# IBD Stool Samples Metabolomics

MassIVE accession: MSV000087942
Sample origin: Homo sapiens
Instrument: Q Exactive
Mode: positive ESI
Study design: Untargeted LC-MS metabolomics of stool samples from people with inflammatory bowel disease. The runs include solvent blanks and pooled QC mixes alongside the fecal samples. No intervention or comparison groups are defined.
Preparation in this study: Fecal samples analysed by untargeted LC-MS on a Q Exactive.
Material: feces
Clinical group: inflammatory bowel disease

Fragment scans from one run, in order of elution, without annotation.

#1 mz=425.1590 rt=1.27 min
182.0565 31
183.0599 6
192.0767 3
210.0878 100
211.0913 19
212.0930 3
425.1596 27

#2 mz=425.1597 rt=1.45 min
74.0354 3
96.0486 3
182.0565 36
183.0598 4
192.0775 5
210.0877 100
211.0916 26
305.0511 3
385.7651 3
425.1592 28

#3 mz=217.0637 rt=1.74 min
144.0573 8
153.0282 100
154.0315 19
180.0392 5
181.0231 36
182.0263 7
198.0500 18
199.0340 33
199.0533 4
200.0377 7

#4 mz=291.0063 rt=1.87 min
134.0603 8
167.9744 7
196.0061 28
205.9902 35
211.0346 8
224.0007 100
225.0040 10
267.9904 80
268.9930 10
286.0006 9

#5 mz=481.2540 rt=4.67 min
91.8880 10
91.8906 7
126.0222 18
151.1453 5
170.8753 7
261.7534 5
435.2485 100
436.2512 33
473.9721 6
475.0499 5

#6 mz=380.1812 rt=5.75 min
336.1913 100
337.1949 22
380.1812 96

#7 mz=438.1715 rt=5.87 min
82.8736 6
84.0758 6
91.1255 6
91.8887 11
96.1240 5
189.9648 5
357.3800 6
415.2698 9
433.2802 9
438.1709 100

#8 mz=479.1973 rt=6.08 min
136.0401 3
165.0913 24
205.1229 2
343.2010 3
343.2222 100
343.2440 3
344.2256 16

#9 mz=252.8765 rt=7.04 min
55.0549 3
60.0450 3
69.0703 4
87.0442 16
131.0710 3
135.1181 2
184.8894 100
185.8896 11
212.2379 5
